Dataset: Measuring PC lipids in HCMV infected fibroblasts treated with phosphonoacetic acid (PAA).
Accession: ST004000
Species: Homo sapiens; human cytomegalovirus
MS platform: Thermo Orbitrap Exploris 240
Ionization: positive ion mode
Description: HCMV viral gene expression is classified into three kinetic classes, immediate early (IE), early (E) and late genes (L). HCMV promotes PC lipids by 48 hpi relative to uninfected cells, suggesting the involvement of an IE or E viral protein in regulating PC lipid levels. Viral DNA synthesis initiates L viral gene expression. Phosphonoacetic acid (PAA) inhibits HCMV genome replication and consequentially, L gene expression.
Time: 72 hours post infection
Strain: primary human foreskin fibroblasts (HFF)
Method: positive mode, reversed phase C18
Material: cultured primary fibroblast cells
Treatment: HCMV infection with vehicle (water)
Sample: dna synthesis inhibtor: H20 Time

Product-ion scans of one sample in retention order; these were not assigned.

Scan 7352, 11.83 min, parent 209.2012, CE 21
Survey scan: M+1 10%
m/z int
149.0233 4
209.2010 100

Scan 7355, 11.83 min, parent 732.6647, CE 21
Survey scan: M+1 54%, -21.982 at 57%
m/z int
127.8555 12
184.0733 86
299.8987 12
376.4620 11
438.3992 10
732.6643 100

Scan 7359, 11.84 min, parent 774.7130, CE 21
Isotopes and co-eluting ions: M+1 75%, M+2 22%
m/z int
85.1015 4
102.1277 100
774.7235 4

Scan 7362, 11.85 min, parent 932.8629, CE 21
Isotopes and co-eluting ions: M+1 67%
m/z int
102.1277 100
932.8644 44

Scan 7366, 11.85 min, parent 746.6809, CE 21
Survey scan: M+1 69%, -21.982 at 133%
m/z int
146.9606 24
166.8501 28
184.0736 100
245.7604 25
746.6793 53

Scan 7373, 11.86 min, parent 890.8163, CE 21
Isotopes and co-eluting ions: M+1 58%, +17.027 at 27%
m/z int
101.9284 74
108.8769 92
149.1742 80
834.9438 92
890.8237 100

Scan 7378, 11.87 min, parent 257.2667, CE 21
m/z int
63.9374 1
93.0861 1
102.0916 1
141.8211 1
195.0128 2
196.0051 2
257.2669 100

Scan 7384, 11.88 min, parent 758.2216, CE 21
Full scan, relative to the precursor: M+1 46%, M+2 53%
m/z int
137.1548 3
149.0449 7
151.8477 3
167.0550 3
174.0592 3
184.0736 8
221.0846 7
225.0426 5
239.0956 4
281.0509 10
299.0617 27
341.0182 8
355.0699 13
359.0287 11
409.4034 3
415.0366 10
429.0879 15
501.7409 3
503.1084 11
696.9482 3
705.4721 3
758.2214 100

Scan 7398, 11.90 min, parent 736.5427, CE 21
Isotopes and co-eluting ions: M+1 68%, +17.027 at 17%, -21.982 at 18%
m/z int
77.8978 2
84.0489 3
88.1121 17
129.9167 3
316.3458 3
481.1075 3
495.2651 3
496.3405 2
551.3292 6
580.5621 3
607.3890 15
663.4534 13
736.5423 100

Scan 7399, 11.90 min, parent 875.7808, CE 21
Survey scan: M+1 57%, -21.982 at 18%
m/z int
109.1016 2
197.7783 2
224.8974 2
232.1746 2
265.2538 3
292.6875 2
375.3748 2
575.5029 31
576.5065 49
577.5137 3
602.5233 2
603.5347 12
604.5378 28
661.1725 2
875.7877 100

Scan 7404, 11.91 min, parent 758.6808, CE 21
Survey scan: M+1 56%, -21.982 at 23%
m/z int
88.1124 9
149.0452 44
184.0735 47
186.1369 9
221.0844 25
225.0432 13
239.0956 29
281.0510 59
299.0618 100
300.0627 23
341.0192 18
355.0711 39
356.0703 13
356.9199 9
359.0286 43
360.0287 10
415.0370 51
416.0391 11
429.0902 40
503.1081 27
504.1066 14
758.6812 83

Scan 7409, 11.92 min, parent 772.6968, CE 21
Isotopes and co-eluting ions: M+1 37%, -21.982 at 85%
m/z int
184.0735 26
221.0844 40
295.1020 40
363.2079 29
772.6932 100

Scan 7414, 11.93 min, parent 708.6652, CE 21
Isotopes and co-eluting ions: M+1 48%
m/z int
93.0259 21
107.9686 20
213.8085 20
279.1854 22
304.8847 21
431.7632 24
485.4114 21
553.1044 22
706.4341 26
708.6603 100

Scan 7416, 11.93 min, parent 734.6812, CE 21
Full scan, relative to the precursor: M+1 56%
m/z int
143.0078 18
184.0737 25
202.0656 23
272.2787 16
359.1385 19
734.6797 100

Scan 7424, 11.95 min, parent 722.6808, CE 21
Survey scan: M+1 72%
m/z int
202.8177 8
269.2341 8
353.2444 41
354.2481 28
434.3591 8
495.2653 22
551.3277 72
552.3309 12
607.3902 82
608.3938 18
663.4530 100
664.4578 10

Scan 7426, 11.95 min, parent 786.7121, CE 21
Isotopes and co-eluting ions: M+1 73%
m/z int
88.1121 100
105.0774 7
143.1772 6
170.9214 6
184.0731 61
601.6053 7
731.4865 7
739.9973 7
759.7349 6
762.5835 6
785.1604 6
786.7066 18

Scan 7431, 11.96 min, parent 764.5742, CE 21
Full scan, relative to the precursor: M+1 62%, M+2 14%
m/z int
102.1276 100
764.5740 38

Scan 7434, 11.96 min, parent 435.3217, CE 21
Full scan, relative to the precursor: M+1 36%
m/z int
98.9091 21
150.8414 19
195.2355 20
287.9581 22
435.3252 100

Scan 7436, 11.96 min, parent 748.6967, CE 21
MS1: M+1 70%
m/z int
88.1120 100
159.8327 62
171.1345 78
182.1780 62
184.0737 76
262.0581 64
266.7905 69
314.2381 61
316.0623 55
431.2403 65
651.0830 65

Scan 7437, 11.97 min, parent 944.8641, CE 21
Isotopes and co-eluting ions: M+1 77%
m/z int
102.1279 9
175.0337 4
212.9424 4
261.9189 4
323.9250 4
399.0976 4
542.7277 4
571.8508 4
618.0848 4
702.6225 4
854.7619 4
944.8625 100

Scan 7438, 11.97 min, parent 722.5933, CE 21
m/z int
102.1278 4
287.8957 4
353.2464 8
354.2480 4
495.2650 14
507.8074 3
551.3291 23
607.3908 40
608.3956 6
663.4529 41
664.4564 5
722.5945 100

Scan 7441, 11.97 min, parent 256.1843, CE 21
m/z int
88.0756 1
125.1073 1
174.1061 1
194.0093 5
256.1841 100

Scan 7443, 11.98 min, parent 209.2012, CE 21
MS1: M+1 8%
m/z int
149.0233 4
209.2010 100

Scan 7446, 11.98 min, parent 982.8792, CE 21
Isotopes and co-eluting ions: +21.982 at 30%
m/z int
160.1744 5
184.0734 11
242.8190 4
272.8490 4
295.8390 4
309.2968 4
381.6637 5
503.7805 4
541.7884 4
543.5872 4
935.9734 5
982.8817 100

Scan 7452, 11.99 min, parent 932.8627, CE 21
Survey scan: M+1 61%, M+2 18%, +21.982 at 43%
m/z int
102.1277 100
207.0712 4
350.9286 4
553.8033 4
631.2475 4
932.8633 87

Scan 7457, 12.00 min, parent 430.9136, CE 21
m/z int
60.0809 9
64.9775 13
158.9641 100
430.9149 16

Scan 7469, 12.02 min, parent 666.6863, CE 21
m/z int
102.1277 100
145.0993 4
158.8654 4
257.1238 4
296.7727 4
317.7817 4
369.3512 77
498.2777 4
565.5652 19
576.9342 4
610.3978 6
666.6859 18

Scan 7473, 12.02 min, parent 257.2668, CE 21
m/z int
50.8957 1
78.0375 1
100.9646 1
104.8634 1
126.1107 1
137.8327 1
174.8905 1
195.0128 2
196.0052 1
257.2667 100

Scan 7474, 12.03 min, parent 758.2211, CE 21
m/z int
80.9652 3
149.0448 8
173.1193 3
184.0733 8
221.0843 7
225.0427 3
226.8184 3
235.9790 3
239.0955 5
281.0507 16
299.0617 29
341.0163 6
355.0695 14
359.0278 14
367.7897 3
415.0366 12
429.0897 14
503.1070 12
758.2214 100

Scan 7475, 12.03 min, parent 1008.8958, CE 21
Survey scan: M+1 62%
m/z int
192.1954 4
316.7992 4
325.6788 5
444.3170 5
503.3096 5
702.5011 4
1008.8942 100

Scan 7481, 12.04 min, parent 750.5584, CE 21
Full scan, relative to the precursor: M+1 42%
m/z int
88.1120 100
102.1277 4
750.5582 56

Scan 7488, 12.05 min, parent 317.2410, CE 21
m/z int
102.1277 100
117.8738 9
128.0471 9
206.9044 9

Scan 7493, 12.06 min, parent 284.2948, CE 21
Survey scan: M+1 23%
m/z int
284.0554 1
284.2946 100

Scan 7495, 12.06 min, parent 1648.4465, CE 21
m/z int
221.0840 19
222.0857 2
225.0430 11
239.0947 10
240.0951 3
281.0512 9
285.0089 2
295.1026 4
299.0615 12
300.0614 4
323.1325 2
341.0174 6
355.0699 17
356.0694 6
357.0673 3
359.0282 9
360.0290 3
415.0359 6
429.0893 9
430.0885 4
1631.4254 3
1648.4474 100

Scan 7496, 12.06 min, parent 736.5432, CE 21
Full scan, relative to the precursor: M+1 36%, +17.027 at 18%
m/z int
88.1120 7
103.0941 3
105.9640 3
106.8480 3
119.0160 3
134.0947 3
249.9094 3
343.4107 3
358.9241 2
378.3894 3
384.8455 3
495.2650 6
551.3290 7
592.3821 3
607.3902 12
663.4529 11
736.5425 100

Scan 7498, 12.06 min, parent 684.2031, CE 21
m/z int
73.0470 4
75.1050 5
87.0294 4
149.0453 4
167.0545 5
221.0847 6
225.0432 9
239.0951 5
281.0521 6
287.1997 4
295.1043 6
311.8373 4
341.0177 12
355.0697 22
359.0289 24
429.0885 35
430.0904 5
485.5004 4
684.2025 100

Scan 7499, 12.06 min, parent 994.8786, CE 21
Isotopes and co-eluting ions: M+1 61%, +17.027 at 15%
m/z int
203.0851 52
229.0532 8
374.9193 9
451.8651 8
994.8765 100

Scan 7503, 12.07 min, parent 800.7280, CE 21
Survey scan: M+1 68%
m/z int
85.1014 4
102.1276 100
800.7305 9

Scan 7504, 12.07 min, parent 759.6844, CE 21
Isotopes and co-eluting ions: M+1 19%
m/z int
102.1277 25
149.0449 32
169.9775 18
184.0733 100
221.0845 35
239.0938 20
281.0509 71
282.0512 28
299.0619 99
300.0631 51
301.0599 18
341.0166 25
355.0694 53
359.0293 48
360.0279 42
415.0376 34
416.0376 27
429.0903 26
430.0891 31
504.1088 29
505.1055 25
759.6803 76

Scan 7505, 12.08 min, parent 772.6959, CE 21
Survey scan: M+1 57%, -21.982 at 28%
m/z int
81.0486 35
133.0613 36
184.0732 66
235.0827 32
434.2671 30
512.5984 34
647.0178 40
772.6943 100

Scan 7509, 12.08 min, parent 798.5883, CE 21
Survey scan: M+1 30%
m/z int
98.9128 51
108.0632 71
112.9546 54
117.8863 62
142.0990 50
184.0734 100
563.8254 63

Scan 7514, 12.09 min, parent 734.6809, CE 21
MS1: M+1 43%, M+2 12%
m/z int
160.0916 24
184.0737 52
236.9434 24
326.9958 25
341.8404 23
445.8497 23
678.4974 24
734.6816 100

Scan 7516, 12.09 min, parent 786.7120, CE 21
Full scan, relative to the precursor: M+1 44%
m/z int
88.1121 100
94.1237 8
97.8751 8
98.1261 7
132.1365 8
144.0989 7
184.0732 67
200.0622 8
387.9529 9
786.7108 24

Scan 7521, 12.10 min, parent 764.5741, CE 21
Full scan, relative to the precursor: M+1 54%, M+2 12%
m/z int
102.1276 100
764.5741 40

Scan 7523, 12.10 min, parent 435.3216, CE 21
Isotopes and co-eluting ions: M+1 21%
m/z int
80.9958 31
284.2887 33
352.6537 32
435.3256 100

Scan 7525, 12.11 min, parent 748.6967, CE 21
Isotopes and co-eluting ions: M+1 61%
m/z int
88.1120 74
102.1276 48
133.0861 41
184.0730 82
226.0851 41
290.3393 50
380.2635 100
386.9876 44
527.7582 47
748.6922 57

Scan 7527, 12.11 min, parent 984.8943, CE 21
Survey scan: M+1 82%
m/z int
184.0734 10
202.0658 7
262.1607 4
706.2885 5
718.8669 5
835.5276 5
862.8421 4
984.8983 100

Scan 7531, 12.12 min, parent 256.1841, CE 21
m/z int
102.0914 1
125.1073 1
194.0093 5
256.1841 100

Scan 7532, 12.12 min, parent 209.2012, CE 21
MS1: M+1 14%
m/z int
149.0232 4
167.0340 1
209.2010 100

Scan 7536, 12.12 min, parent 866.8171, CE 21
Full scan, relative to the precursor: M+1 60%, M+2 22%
m/z int
101.0433 1
252.8760 1
640.3438 1
682.9511 2
866.8168 100

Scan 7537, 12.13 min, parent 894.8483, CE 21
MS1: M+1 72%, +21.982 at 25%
m/z int
141.0854 3
237.1117 3
253.2866 3
281.8571 3
326.9544 3
413.1836 3
451.0786 3
715.3074 3
731.7628 3
795.6755 3
894.8508 100

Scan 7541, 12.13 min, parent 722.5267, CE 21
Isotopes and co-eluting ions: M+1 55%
m/z int
122.9417 2
145.0115 2
434.9854 2
449.7113 2
495.2647 12
551.3281 21
607.3901 36
663.4537 34
722.5260 100

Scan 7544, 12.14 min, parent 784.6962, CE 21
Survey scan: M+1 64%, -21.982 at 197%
m/z int
105.8858 46
184.0734 100
187.1167 46
378.7540 46
522.4681 47
621.1804 47
667.6783 49
784.6970 68

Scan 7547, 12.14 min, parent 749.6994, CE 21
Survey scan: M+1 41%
m/z int
88.1120 100
203.0858 9

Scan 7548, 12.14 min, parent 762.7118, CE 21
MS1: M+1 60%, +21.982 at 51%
m/z int
88.1121 100
102.1279 19
184.0733 14
577.5204 20
762.7149 12

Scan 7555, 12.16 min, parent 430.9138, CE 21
m/z int
60.0809 10
64.9775 12
95.9814 3
98.9840 5
158.9641 100
188.1343 3
311.0007 3
311.2939 3
357.2165 3
395.3975 4
430.9155 19

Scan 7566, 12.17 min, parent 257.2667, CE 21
m/z int
80.8833 1
186.7858 1
195.0128 2
196.0057 1
257.2669 100

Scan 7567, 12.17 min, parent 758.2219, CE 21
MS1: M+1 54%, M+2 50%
m/z int
96.9062 3
102.8959 3
118.8664 3
149.0448 4
184.0733 8
221.0843 8
225.0427 8
250.8850 3
281.0509 18
299.0619 32
341.0182 6
344.9758 4
355.0702 12
359.0284 19
415.0368 15
429.0882 12
503.1063 11
581.1244 3
636.6743 4
758.2217 100

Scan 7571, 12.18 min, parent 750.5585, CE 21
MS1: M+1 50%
m/z int
88.1121 100
750.5585 57

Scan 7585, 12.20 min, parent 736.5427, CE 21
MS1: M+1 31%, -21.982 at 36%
m/z int
77.9807 4
128.0257 3
175.9507 3
261.7252 3
495.2650 6
544.6755 3
551.3293 10
607.3907 11
663.4508 16
704.6963 3
736.5419 100
